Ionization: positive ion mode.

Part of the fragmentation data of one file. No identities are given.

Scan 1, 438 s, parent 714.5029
714.5036 [999]

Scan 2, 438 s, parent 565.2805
565.2811 [999], 506.2675 [41]

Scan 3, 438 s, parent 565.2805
565.2803 [999]

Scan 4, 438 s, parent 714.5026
714.5037 [999]

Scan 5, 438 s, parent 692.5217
523.4718 [999], 692.5156 [931], 184.0734 [737], 551.5029 [462], 170.0577 [238]

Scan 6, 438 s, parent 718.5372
718.5449 [999], 549.4877 [778], 184.0734 [746], 577.5182 [696], 170.0578 [188], 422.2668 [171], 86.0964 [152]

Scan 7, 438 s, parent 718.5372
549.4880 [999], 718.5324 [603], 577.5184 [539], 170.0579 [248], 184.0735 [244]

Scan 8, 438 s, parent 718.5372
549.4879 [999], 718.5302 [501], 577.5186 [435], 170.0579 [255]

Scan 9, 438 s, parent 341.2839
341.2842 [999], 323.2736 [142]

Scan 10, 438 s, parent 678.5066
678.5066 [999]

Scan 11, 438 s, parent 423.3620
423.3619 [999]

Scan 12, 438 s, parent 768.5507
768.5509 [999]

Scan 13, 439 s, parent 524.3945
506.3838 [999]

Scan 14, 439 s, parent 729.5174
729.5190 [999], 588.4987 [858], 570.4882 [853], 711.5072 [203]

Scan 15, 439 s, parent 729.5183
729.5201 [999], 570.4880 [596], 588.4984 [588], 184.0735 [238]

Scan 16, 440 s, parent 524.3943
341.2838 [999], 524.3943 [683]

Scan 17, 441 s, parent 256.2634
256.2634 [999]

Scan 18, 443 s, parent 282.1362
282.1362 [999]

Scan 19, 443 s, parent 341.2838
341.2838 [999]

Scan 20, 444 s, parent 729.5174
588.4985 [999], 570.4882 [959], 729.5193 [837]

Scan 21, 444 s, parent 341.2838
341.2838 [999]

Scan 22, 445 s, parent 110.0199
87.0041 [999], 110.0201 [988], 77.9988 [425], 42.0338 [145], 99.0135 [90], 90.0084 [72], 98.0137 [49], 68.9933 [48]

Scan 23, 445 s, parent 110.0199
110.0200 [999], 87.0040 [695], 77.9987 [255], 42.0338 [95], 99.0134 [65], 90.0083 [42], 98.0138 [37]

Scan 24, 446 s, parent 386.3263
386.3263 [999]

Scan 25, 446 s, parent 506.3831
506.3820 [999]

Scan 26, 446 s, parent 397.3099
397.3099 [999]

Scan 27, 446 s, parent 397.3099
397.3126 [999], 107.0856 [431], 81.0699 [418]

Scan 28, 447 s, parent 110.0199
110.0199 [999], 81.0447 [402], 88.0756 [116]

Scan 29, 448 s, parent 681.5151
678.5066 [999], 679.5098 [408]

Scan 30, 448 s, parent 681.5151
681.5161 [999], 184.0734 [927], 185.0768 [367], 186.0779 [288], 86.0965 [99]

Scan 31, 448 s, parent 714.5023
714.5027 [999]

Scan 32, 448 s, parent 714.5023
714.5035 [999], 146.9818 [86]

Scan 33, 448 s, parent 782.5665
782.5665 [999]

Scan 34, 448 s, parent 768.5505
768.5504 [999]

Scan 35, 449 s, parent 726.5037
726.5037 [999]

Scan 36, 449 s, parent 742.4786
742.4784 [999]

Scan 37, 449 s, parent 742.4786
742.4781 [999], 683.4045 [278], 162.9558 [99], 86.0964 [77]

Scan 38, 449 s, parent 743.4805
743.4814 [999], 684.4080 [280], 603.5346 [181]

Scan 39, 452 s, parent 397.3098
397.3099 [999]

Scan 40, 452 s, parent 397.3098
397.3141 [999], 81.0699 [463], 107.0855 [429]

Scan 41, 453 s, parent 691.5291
691.5296 [999], 184.0733 [62], 76.8373 [49], 86.0965 [22]

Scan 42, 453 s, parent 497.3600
497.3601 [999]

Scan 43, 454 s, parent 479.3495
479.3495 [999]

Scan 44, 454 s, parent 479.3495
479.3496 [999]

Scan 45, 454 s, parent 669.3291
669.3253 [999], 565.2803 [657], 511.2697 [500], 521.2908 [130]

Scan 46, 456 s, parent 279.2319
279.2321 [999], 153.1275 [258]

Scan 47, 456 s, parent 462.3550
462.3555 [999], 51.3730 [50]

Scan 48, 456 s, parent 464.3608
462.3551 [999], 464.3609 [47]

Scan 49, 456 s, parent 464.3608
464.3614 [999]

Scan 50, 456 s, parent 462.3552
462.3557 [999], 51.3731 [50]

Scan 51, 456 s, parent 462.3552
462.3554 [999], 51.3730 [50]

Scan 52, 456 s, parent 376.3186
376.3187 [999], 121.0648 [148]

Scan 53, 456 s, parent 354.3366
354.3369 [999]

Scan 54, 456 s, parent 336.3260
336.3264 [999], 319.2996 [383]

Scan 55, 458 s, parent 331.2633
202.0777 [999], 203.0808 [132], 110.0199 [79], 311.2580 [64], 81.0447 [51], 111.0201 [40], 171.1491 [36], 144.9821 [32], 331.2631 [29], 182.9851 [21]

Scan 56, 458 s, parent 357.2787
357.2761 [999], 95.0855 [282], 265.2526 [225], 81.0699 [218], 109.1012 [210], 339.2667 [179], 135.1169 [179], 107.0854 [179], 121.1012 [179], 93.0699 [163], 189.1638 [151], 119.0854 [134], 105.0700 [132], 111.0805 [132]

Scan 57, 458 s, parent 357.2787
357.2750 [999], 265.2527 [491], 247.2415 [260], 109.1012 [250], 339.2788 [238], 95.0856 [223], 121.1011 [205], 135.1170 [165], 81.0698 [154], 137.0962 [132], 119.0853 [127], 93.0700 [119], 107.0853 [112], 177.1637 [112]

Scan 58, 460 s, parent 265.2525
265.2525 [999]

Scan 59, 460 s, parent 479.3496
479.3499 [999], 53.2613 [48]

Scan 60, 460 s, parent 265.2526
265.2526 [999]

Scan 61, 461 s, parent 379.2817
379.2791 [999]

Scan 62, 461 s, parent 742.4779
742.4776 [999]

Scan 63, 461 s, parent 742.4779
742.4772 [999], 683.4044 [291], 162.9557 [100], 86.0964 [81], 601.5194 [57]

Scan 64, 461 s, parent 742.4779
742.4765 [999], 683.4048 [312], 601.5199 [147], 162.9557 [117], 86.0964 [80]

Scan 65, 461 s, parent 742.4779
742.4756 [999], 683.4044 [313], 601.5253 [193], 162.9557 [111], 86.0964 [84]

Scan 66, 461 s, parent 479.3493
479.3499 [999], 53.2613 [50]

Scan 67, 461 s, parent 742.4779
742.4744 [999], 683.4051 [308], 601.5344 [220], 162.9559 [103], 86.0965 [75]

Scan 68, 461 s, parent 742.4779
742.4771 [999], 683.4040 [309], 162.9557 [111], 86.0964 [79]

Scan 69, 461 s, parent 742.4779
742.4769 [999], 683.4048 [309], 162.9557 [121], 601.5190 [95], 86.0964 [88]

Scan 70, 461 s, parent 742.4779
742.4778 [999], 683.4050 [293], 162.9559 [104], 86.0965 [77]

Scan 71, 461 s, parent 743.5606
743.5613 [999], 743.2106 [7], 742.5695 [7], 743.9109 [7]

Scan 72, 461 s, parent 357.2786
357.2745 [999], 265.2527 [681], 247.2421 [406], 339.2916 [365], 109.1013 [350], 121.1012 [281], 95.0855 [259], 135.1170 [239]

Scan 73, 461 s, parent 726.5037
726.5038 [999]

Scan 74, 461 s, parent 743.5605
743.5606 [999], 82.6185 [48], 603.5342 [41]

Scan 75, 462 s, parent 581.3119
581.3119 [999]

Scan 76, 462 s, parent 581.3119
581.3137 [999], 64.5907 [50], 508.2820 [17]

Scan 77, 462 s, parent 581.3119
581.3165 [999], 525.1793 [19], 508.2824 [18], 337.0235 [18]

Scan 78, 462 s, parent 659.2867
659.2876 [999], 73.2548 [49]

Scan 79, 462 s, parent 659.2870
659.2877 [999], 658.9960 [7], 659.5828 [6], 659.0544 [6]

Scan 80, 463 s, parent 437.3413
437.3030 [999], 437.3444 [520]

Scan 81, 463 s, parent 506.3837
506.3836 [999]

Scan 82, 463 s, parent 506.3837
506.3823 [999], 59.0492 [737]

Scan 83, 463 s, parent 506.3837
506.3823 [999], 109.1012 [699]

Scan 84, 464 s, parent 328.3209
202.0777 [999], 203.0808 [137], 110.0199 [69], 275.2369 [48], 328.3209 [46], 144.9821 [31], 81.0447 [30], 111.0201 [29], 171.1492 [26], 191.1793 [21]

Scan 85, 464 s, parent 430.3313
430.3313 [999]

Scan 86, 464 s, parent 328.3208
328.3212 [999], 62.0601 [793]

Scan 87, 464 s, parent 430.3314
413.3046 [999]

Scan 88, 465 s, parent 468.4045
468.4045 [999]

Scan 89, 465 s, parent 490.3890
490.3898 [999]

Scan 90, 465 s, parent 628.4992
628.4991 [999]

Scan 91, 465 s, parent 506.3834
59.0492 [999], 506.3800 [529]
